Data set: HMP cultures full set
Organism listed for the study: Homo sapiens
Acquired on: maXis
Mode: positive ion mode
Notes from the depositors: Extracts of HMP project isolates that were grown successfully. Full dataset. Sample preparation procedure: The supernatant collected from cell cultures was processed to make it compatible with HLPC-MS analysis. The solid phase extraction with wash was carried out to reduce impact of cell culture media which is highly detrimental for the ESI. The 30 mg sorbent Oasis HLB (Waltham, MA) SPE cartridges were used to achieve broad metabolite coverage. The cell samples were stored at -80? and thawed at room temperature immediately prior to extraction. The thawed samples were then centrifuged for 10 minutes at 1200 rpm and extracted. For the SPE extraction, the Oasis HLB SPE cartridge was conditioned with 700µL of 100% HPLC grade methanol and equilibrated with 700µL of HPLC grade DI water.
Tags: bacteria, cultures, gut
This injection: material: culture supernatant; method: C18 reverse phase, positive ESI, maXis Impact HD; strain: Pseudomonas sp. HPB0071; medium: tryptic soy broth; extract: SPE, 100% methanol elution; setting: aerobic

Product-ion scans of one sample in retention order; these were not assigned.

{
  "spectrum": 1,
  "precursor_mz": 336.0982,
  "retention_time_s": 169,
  "peak_mz": [120.035,86.061,132.053,171.090,183.068,199.075,296.099,195.046,217.057,245.045,126.008,314.082,197.060,169.074,167.058,294.087,121.040,98.021],
  "relInt": [100,57,40,32,28,20,18,17,12,11,10,9,8,6,6,6,6,5]
}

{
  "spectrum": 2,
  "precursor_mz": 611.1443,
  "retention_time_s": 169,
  "peak_mz": [245.031,197.060,169.074,86.061,296.097,395.134,583.131,120.036,246.034,217.060,229.077,342.066,195.046,84.009,101.032,215.065,455.113,230.034],
  "relInt": [100,32,29,16,16,15,15,14,14,13,11,9,9,8,7,6,6,6]
}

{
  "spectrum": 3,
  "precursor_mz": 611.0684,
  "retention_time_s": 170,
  "peak_mz": [245.000,229.049,197.036,169.054,296.059,86.050,583.058,120.021,395.083,246.004,342.023,101.018,195.020,217.031,455.056,116.012,287.019,230.006],
  "relInt": [100,21,19,17,12,12,11,10,10,9,8,8,7,7,7,7,6,6]
}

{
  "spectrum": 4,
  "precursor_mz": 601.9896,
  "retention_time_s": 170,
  "peak_mz": [360.027,217.032,339.976,116.012,245.014,458.996,486.980,167.001,229.048,263.018,361.030,120.020,340.979,601.989,460.002,86.050,326.059,218.036],
  "relInt": [100,73,62,55,45,37,30,19,18,17,16,16,14,9,8,8,8,8]
}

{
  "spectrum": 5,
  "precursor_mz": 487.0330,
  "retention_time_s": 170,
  "peak_mz": [116.012,86.050,229.047,120.021,231.004,372.021,261.039,258.989,263.018,117.014,186.003,344.038,87.053],
  "relInt": [100,72,25,24,8,6,6,5,4,4,4,4,3]
}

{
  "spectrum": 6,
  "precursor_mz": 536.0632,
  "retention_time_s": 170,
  "peak_mz": [326.058,229.048,327.061,86.049,308.020,120.020,344.028,230.052,183.026,183.062,195.019,215.040],
  "relInt": [100,31,16,4,4,4,3,3,3,3,3,3]
}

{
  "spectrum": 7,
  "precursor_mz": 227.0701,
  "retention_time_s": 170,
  "peak_mz": [227.069,86.049,199.085,182.068,114.034,154.084,155.085,112.047,126.029,120.019,97.993,202.986,98.056,199.051,134.019,98.045,128.885,164.062],
  "relInt": [100,33,20,15,8,7,4,3,3,3,3,3,3,2,2,2,2,2]
}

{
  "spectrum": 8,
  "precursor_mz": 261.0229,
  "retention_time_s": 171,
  "peak_mz": [261.023,120.013,86.044,233.042,216.025,188.045,121.014,114.026,132.008,234.046,105.006,189.048,112.973],
  "relInt": [100,86,26,20,13,11,7,5,4,3,3,3,3]
}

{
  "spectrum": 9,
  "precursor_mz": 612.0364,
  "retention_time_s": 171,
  "peak_mz": [344.002,199.038,244.986,171.057,226.983,583.021,229.034,173.973,342.004,120.013,217.019,298.055,286.999,86.044,199.003,195.010,345.007,197.022],
  "relInt": [100,82,61,57,41,37,37,33,30,30,28,27,25,24,23,19,19,18]
}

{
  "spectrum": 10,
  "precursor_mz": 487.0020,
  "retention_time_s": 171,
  "peak_mz": [116.005,86.045,229.034,120.013,230.991,372.000,83.994,230.039,263.001,258.969,121.015,344.013,185.990],
  "relInt": [100,54,46,30,13,7,6,6,5,5,3,3,3]
}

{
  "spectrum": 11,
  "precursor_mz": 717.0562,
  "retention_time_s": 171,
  "peak_mz": [717.055,165.971,229.034,278.998,439.064,326.037,489.027,183.052,110.009,211.031,715.077,136.011,251.017,360.005,86.044,344.970,229.995,120.010],
  "relInt": [100,98,96,44,41,25,25,25,24,23,22,21,20,19,19,15,15,14]
}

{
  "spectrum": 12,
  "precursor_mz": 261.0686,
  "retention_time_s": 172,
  "peak_mz": [120.034,261.069,86.059,188.076,233.082,121.034,216.061,234.093,189.077,187.018,133.020,113.107,113.993],
  "relInt": [100,57,42,23,18,14,6,5,5,5,4,3,3]
}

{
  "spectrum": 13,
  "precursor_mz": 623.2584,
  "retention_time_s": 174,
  "peak_mz": [229.123,212.073,230.082,606.234,395.142,281.111,309.106,230.127,86.078,440.195,607.238,217.103,183.122,245.095,156.080,167.054,120.061,492.181],
  "relInt": [100,19,19,19,17,14,13,13,11,9,8,8,7,6,5,5,5,4]
}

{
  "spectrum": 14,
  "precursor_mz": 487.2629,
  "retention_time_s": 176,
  "peak_mz": [215.125,188.130,487.265,273.143,132.068,374.186,245.149,229.118,216.127,116.057,105.058,274.147,375.191,189.134,169.122,272.144,441.261,117.045],
  "relInt": [100,60,56,50,46,43,20,13,11,8,7,7,6,6,6,5,5,4]
}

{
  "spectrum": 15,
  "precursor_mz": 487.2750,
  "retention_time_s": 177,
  "peak_mz": [215.130,188.134,273.151,487.273,132.071,374.193,245.155,229.125,216.135,375.197,116.061,229.143,130.056,105.061,120.073,274.153,146.085,133.075],
  "relInt": [100,56,53,43,43,41,28,14,13,13,13,11,11,11,8,7,6,6]
}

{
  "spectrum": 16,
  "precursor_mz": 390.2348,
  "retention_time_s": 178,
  "peak_mz": [188.138,277.151,390.237,132.075,273.156,120.074,245.161,278.152,231.146,130.059,189.141,274.159,86.090,117.051,159.097,131.066,105.064,144.078],
  "relInt": [100,93,67,45,33,25,22,13,11,10,10,9,8,6,5,5,4,3]
}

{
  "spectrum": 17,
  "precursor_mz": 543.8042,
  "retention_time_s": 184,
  "peak_mz": [116.065,233.139,229.153,120.050,261.133,86.089,121.033,183.150,337.168,211.143,169.132,228.104,148.048,98.054,120.071,473.272,234.140,283.099],
  "relInt": [100,47,32,25,19,13,8,7,7,7,6,6,6,6,5,5,5,5]
}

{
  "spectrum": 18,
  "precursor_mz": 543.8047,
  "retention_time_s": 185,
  "peak_mz": [116.065,169.132,197.127,229.153,86.089,251.139,223.142,132.098,180.098,120.077,473.274,474.280,233.139,296.200,279.137,120.050,310.141,152.067],
  "relInt": [100,73,58,54,51,49,48,46,41,40,39,39,37,36,31,28,25,22]
}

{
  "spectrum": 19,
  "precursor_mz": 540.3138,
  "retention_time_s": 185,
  "peak_mz": [473.278,169.130,197.124,132.097,120.076,508.282,116.066,86.089,223.142,409.211,381.215,279.134,492.321,217.134,251.139,295.189,296.199,180.101],
  "relInt": [100,75,65,62,62,59,52,51,50,43,40,40,39,38,37,36,33,31]
}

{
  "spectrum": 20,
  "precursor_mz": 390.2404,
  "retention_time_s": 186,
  "peak_mz": [277.155,188.142,390.242,273.158,245.165,132.077,120.077,278.158,189.145,231.149,86.090,159.101,274.158,144.078,217.164],
  "relInt": [100,91,82,43,31,27,17,14,8,7,6,4,4,4,3]
}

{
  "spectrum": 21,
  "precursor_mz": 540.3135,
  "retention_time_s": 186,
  "peak_mz": [473.275,223.145,251.139,180.100,169.132,295.189,132.097,409.207,86.089,197.126,279.133,508.278,120.073,195.147,342.185,352.702,474.278,292.130],
  "relInt": [100,100,82,81,79,69,66,56,51,47,43,39,38,35,35,32,32,32]
}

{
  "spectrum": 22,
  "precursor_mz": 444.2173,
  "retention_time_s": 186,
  "peak_mz": [229.154,313.120,188.072,230.156,116.064,442.211,186.091,251.134,149.128,216.071,214.082,289.156,123.087,235.134,130.041,400.190,228.105,207.093],
  "relInt": [100,41,39,26,20,20,12,11,11,11,10,10,10,10,10,9,9,9]
}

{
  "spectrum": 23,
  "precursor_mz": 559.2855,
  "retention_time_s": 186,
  "peak_mz": [559.283,360.190,229.152,120.077,263.136,344.184,244.132,502.748,86.090,245.116,84.036,217.132,154.082,323.173,255.111,180.102,195.111,416.183],
  "relInt": [100,46,30,28,25,23,22,22,21,20,18,17,17,15,14,13,12,12]
}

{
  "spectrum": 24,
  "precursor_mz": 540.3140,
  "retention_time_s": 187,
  "peak_mz": [251.138,473.277,132.097,409.211,223.142,279.133,295.191,169.132,86.090,229.154,508.280,310.138,197.126,120.076,352.705,296.196,342.183,492.314],
  "relInt": [100,91,63,60,54,51,49,49,41,40,36,33,33,32,30,27,27,26]
}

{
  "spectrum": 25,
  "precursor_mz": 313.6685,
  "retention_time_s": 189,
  "peak_mz": [273.134,178.059,116.065,206.055,301.129,274.136,86.090,188.041,120.075,160.049,302.132,183.146,132.052,205.073,179.062,166.085,117.067,277.217],
  "relInt": [100,77,63,62,48,18,15,11,10,8,8,7,7,6,6,5,5,4]
}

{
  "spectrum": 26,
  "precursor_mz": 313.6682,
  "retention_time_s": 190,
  "peak_mz": [273.135,178.060,206.056,116.065,301.128,86.090,160.046,274.140,255.123,302.136,132.050,179.061,183.146,87.093,303.125,188.043,207.057,81.064],
  "relInt": [100,72,64,60,53,29,19,14,11,11,10,10,10,8,7,6,6,5]
}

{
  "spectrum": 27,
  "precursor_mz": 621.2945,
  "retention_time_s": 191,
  "peak_mz": [359.158,229.151,360.169,116.065,273.138,178.058,245.135,86.089,506.226,136.074,234.112,296.195,160.049,326.210,120.078,331.166,263.141,230.158],
  "relInt": [100,20,19,16,15,15,13,11,11,10,8,8,8,7,7,7,6,6]
}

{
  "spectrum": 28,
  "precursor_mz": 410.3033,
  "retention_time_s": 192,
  "peak_mz": [392.292,110.066,410.303,156.074,393.296,346.285,83.052,111.068,157.078,374.286],
  "relInt": [100,84,82,73,19,6,5,4,4,3]
}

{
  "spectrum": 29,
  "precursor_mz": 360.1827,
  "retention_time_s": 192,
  "peak_mz": [360.183,129.065,300.164,282.158,168.079,182.099,314.177,317.134,86.083,167.077,342.203,139.049,103.033,170.094,312.169,244.133,301.166,198.084],
  "relInt": [100,30,30,27,26,26,22,19,17,17,16,14,14,14,14,13,13,12]
}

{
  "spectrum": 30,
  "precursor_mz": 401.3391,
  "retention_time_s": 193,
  "peak_mz": [383.327,401.339,84.074,129.099,384.330,130.083,116.068,314.159,147.111,144.072,279.173,303.108,174.077,267.149,285.122,199.118,107.076,255.248],
  "relInt": [100,92,63,28,28,15,7,6,6,6,6,6,6,6,6,5,5,5]
}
